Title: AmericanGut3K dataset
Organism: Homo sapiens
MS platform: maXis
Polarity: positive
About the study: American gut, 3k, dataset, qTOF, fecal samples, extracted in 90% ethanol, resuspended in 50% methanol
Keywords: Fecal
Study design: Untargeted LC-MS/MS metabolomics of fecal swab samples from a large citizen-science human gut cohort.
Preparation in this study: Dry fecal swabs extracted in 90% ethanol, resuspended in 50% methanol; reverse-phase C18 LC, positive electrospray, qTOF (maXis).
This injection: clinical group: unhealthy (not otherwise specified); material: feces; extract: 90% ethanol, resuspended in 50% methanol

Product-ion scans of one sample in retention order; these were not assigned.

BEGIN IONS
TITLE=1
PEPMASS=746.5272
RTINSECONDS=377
89.059 8
133.084 10
177.111 4
221.136 2
227.199 100
228.202 15
729.499 6
730.505 2
746.527 57
END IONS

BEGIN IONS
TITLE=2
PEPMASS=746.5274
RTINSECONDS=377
89.059 8
133.085 9
177.111 4
221.136 2
227.199 100
228.203 14
685.474 2
729.500 10
730.504 4
746.528 83
END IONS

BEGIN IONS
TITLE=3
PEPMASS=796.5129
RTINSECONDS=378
89.058 2
133.085 3
177.112 2
227.200 3
595.334 2
792.562 2
793.486 2
793.984 1
796.513 100
END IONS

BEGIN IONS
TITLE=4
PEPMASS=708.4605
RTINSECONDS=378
89.058 1
133.084 2
177.111 1
507.278 3
708.460 100
END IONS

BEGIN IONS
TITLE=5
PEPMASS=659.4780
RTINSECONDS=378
89.059 7
133.085 8
177.111 3
227.200 100
228.203 15
463.251 2
641.448 10
642.451 3
659.478 17
END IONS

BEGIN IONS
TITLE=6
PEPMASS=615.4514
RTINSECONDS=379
89.059 5
133.085 8
177.110 4
221.138 3
227.199 100
228.202 16
597.421 18
598.424 6
615.452 19
END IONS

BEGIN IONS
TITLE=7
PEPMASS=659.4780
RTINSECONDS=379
89.058 6
133.084 7
177.111 2
227.199 100
228.203 18
463.253 2
641.447 8
642.449 3
659.478 14
END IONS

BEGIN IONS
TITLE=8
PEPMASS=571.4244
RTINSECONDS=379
89.059 4
133.085 5
177.110 2
227.200 100
228.203 16
553.395 14
554.397 4
571.425 8
END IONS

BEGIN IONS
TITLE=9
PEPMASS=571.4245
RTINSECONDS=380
89.058 4
133.085 5
177.111 4
227.199 100
228.203 16
553.395 22
554.399 7
571.424 13
END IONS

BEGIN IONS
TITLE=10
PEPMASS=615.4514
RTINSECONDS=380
89.059 4
133.084 5
177.110 2
227.200 100
228.203 16
597.421 13
598.425 4
615.452 13
END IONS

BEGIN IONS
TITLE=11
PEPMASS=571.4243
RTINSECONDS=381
89.058 4
133.085 4
177.111 3
227.199 100
228.203 16
553.395 15
554.400 5
571.425 9
END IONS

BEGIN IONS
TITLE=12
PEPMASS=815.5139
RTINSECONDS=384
89.058 2
133.084 2
291.233 1
729.397 2
811.418 2
811.563 4
812.414 1
812.570 2
813.013 1
815.515 100
END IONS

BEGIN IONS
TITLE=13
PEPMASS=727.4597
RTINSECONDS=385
89.058 2
133.084 3
605.332 3
641.347 2
665.351 3
723.509 2
724.408 2
724.511 3
725.373 22
727.461 100
END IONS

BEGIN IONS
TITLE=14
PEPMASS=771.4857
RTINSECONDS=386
89.058 4
133.084 4
177.110 2
227.199 2
685.375 2
767.531 3
768.485 2
768.538 3
769.476 2
771.487 100
END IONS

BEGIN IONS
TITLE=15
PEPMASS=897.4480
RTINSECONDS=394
537.319 6
597.337 7
657.360 7
717.384 6
777.406 7
837.431 12
838.436 5
893.581 6
895.467 28
897.448 100
END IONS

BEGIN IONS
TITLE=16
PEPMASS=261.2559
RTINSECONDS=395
81.068 8
95.083 12
107.085 8
109.098 12
121.097 17
135.115 16
137.066 10
151.144 11
193.191 9
261.258 100
END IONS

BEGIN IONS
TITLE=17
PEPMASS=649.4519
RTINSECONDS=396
87.046 3
89.058 7
133.085 6
177.116 3
291.233 2
325.275 5
591.301 2
646.391 5
647.405 4
649.450 100
END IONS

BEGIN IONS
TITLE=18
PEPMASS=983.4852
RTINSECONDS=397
563.335 7
683.377 8
743.398 10
744.401 7
863.446 6
923.461 10
924.467 6
981.503 34
981.634 14
983.484 100
END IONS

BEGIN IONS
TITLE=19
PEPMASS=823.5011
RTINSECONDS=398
144.077 5
227.201 10
228.208 6
325.270 6
583.327 6
763.391 8
819.543 8
820.559 6
821.513 7
823.503 100
END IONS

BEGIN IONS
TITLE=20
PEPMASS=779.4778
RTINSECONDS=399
133.083 2
227.200 9
228.201 2
229.212 2
325.273 3
733.475 2
775.520 8
776.528 5
777.490 10
779.477 100
END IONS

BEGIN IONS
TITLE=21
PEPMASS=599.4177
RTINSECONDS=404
89.058 3
133.084 6
177.112 3
227.199 100
228.202 19
229.205 2
255.231 6
283.266 2
599.418 14
END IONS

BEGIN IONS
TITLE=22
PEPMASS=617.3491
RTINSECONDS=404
245.935 23
289.944 27
290.928 19
331.952 26
393.968 22
413.975 22
455.984 18
475.992 24
540.007 37
617.352 100
END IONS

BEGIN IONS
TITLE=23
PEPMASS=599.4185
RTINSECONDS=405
89.057 3
133.085 3
227.199 100
228.202 16
255.230 6
553.395 2
599.413 12
END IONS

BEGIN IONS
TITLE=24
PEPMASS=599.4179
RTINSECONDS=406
89.060 3
133.101 3
177.112 2
227.199 100
228.202 15
229.203 2
255.230 5
597.403 3
599.423 12
END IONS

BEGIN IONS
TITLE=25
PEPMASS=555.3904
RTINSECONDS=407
89.059 3
133.084 2
227.199 100
228.203 14
229.208 2
255.231 12
257.228 5
509.369 3
553.335 5
555.395 12
END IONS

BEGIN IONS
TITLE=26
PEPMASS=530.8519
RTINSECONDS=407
89.059 9
133.084 13
177.109 5
221.139 5
255.231 100
256.235 14
457.281 9
522.344 7
529.300 81
530.854 6
END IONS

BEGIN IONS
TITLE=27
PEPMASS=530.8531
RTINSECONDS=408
89.059 14
133.083 7
166.090 6
177.111 7
255.230 100
256.235 18
457.284 13
522.342 12
529.299 97
530.853 6
END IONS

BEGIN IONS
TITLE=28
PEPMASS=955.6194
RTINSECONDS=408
89.059 1
177.111 1
255.231 12
256.233 5
727.406 1
951.669 12
952.671 5
953.489 1
953.673 3
955.619 100
END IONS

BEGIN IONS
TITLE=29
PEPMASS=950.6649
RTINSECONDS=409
89.058 7
133.083 9
177.110 3
255.230 100
256.234 19
257.236 2
950.664 51
END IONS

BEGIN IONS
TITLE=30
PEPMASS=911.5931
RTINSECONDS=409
89.058 2
133.084 1
255.231 11
256.233 6
257.237 1
683.388 1
907.642 6
908.644 2
909.442 2
911.593 100
END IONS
